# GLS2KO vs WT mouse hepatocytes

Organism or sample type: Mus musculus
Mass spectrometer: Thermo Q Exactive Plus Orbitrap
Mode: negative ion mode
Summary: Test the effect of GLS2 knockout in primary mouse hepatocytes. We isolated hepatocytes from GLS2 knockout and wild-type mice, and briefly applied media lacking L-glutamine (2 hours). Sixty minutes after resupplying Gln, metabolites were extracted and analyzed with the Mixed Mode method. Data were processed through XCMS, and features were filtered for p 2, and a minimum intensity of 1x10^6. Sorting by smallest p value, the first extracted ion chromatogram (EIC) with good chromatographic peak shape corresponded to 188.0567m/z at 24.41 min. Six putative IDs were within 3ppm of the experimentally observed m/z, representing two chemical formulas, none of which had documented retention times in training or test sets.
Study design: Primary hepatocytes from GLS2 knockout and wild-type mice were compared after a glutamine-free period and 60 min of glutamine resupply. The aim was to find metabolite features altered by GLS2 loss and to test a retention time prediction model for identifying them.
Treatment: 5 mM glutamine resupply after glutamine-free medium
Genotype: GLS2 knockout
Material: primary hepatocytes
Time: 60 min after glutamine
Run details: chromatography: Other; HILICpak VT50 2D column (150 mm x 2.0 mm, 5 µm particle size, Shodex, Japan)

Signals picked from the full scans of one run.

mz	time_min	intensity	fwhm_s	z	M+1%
384.936	9.97	6.0e4	38	-	-
452.923	9.97	3.5e4	38	-	-
126.925	10.01	9.4e4	10	-	-
126.935	10.01	3.2e4	9	-	-
175.025	10.03	1.3e5	17	-	-
398.855	10.03	3.7e4	109	-	-
378.040	10.03	3.5e4	41	-	-
126.886	10.04	6.9e4	7	-	-
126.926	10.04	5.1e4	7	-	-
140.047	10.07	4.3e4	258	-	-
121.029	10.07	3.6e4	10	-	-
110.036	10.09	2.1e5	38	-	-
127.052	10.09	1.5e5	4	-	-
316.948	10.09	1.2e5	47	-	-
234.899	10.09	8.8e4	74	-	-
276.328	10.09	6.6e4	4	-	-
126.556	10.09	6.1e4	17	-	-
74.942	10.09	4.5e4	4	-	-
124.028	10.09	4.1e4	62	-	-
127.254	10.09	3.9e4	4	-	-
118.051	10.09	3.6e4	18	-	-
144.883	10.09	3.2e4	4	-	-
466.843	10.09	2.9e4	23	-	-
126.760	10.10	1.9e5	6	-	-
127.602	10.10	1.1e5	15	-	-
277.270	10.10	7.1e4	4	-	-
99.050	10.10	5.8e4	4	-	-
95.025	10.10	5.8e4	315	-	-
98.848	10.10	5.2e4	4	-	-
75.075	10.10	4.0e4	4	-	-
145.240	10.10	3.2e4	4	-	-
126.214	10.12	1.1e5	16	-	-
152.072	10.12	3.6e4	64	-	-
127.602	10.13	9.1e4	15	-	-
127.052	10.16	2.6e5	6	-	-
157.052	10.17	5.5e4	14	-	-
158.047	10.17	4.3e4	21	-	-
105.046	10.17	3.6e4	10	-	-
117.021	10.19	9.8e4	386	1	5
126.214	10.19	9.2e4	4	-	-
126.952	10.19	8.0e4	14	-	-
405.032	10.19	7.0e4	21	-	-
143.036	10.19	6.9e4	65	-	-
133.052	10.19	5.4e4	8	-	-
264.817	10.19	3.9e4	68	-	-
171.068	10.19	3.2e4	5	-	-
91.030	10.25	8.8e4	138	-	-
427.014	10.26	5.0e4	13	-	-
126.936	10.26	3.5e4	6	-	-
99.050	10.29	5.5e4	8	-	-
276.328	10.29	5.4e4	7	-	-
112.863	10.29	5.4e4	12	-	-
98.848	10.29	4.9e4	12	-	-
85.084	10.29	4.0e4	5	-	-
74.942	10.29	3.6e4	7	-	-
113.108	10.31	6.2e4	8	-	-
133.052	10.31	4.8e4	6	-	-
84.924	10.31	4.0e4	5	-	-
127.254	10.31	3.1e4	6	-	-
158.047	10.32	3.6e4	13	-	-
113.036	10.38	1.3e5	227	-	-
157.052	10.38	4.3e4	11	-	-
105.046	10.38	3.0e4	11	-	-
154.062	10.39	2.3e5	65	-	-
116.935	10.39	1.2e5	92	-	-
211.883	10.39	1.1e5	202	-	-
133.052	10.39	3.9e4	5	-	-
127.255	10.39	3.6e4	8	-	-
127.602	10.47	9.4e4	5	-	-
126.886	10.48	5.9e4	3	-	-
126.858	10.50	7.4e4	4	-	-
127.255	10.51	3.4e4	4	-	-
126.556	10.52	4.6e4	15	-	-
126.875	10.52	3.1e4	6	-	-
126.885	10.54	9.4e4	5	-	-
282.036	10.55	2.2e5	38	-	-
126.925	10.55	9.4e4	7	-	-
363.943	10.55	6.9e4	22	-	-
126.926	10.55	5.1e4	14	-	-
418.011	10.55	3.7e4	12	-	-
126.885	10.57	8.2e4	5	-	-
350.024	10.57	5.6e4	30	-	-
172.063	10.57	2.9e4	37	-	-
72.993	10.58	9.6e4	65	-	-
158.047	10.58	3.5e4	17	-	-
276.328	10.60	4.9e4	6	-	-
277.269	10.60	4.8e4	7	-	-
99.049	10.60	4.5e4	4	-	-
113.108	10.60	4.5e4	6	-	-
98.848	10.60	4.4e4	6	-	-
112.863	10.60	4.2e4	6	-	-
75.075	10.60	3.6e4	3	-	-
74.942	10.60	3.5e4	6	-	-
85.084	10.60	3.3e4	3	-	-
84.924	10.60	3.2e4	6	-	-
127.052	10.63	2.4e5	5	-	-
91.030	10.63	9.6e4	260	-	-
126.214	10.63	6.5e4	12	-	-
127.601	10.63	6.4e4	12	-	-
126.858	10.64	6.9e4	10	-	-
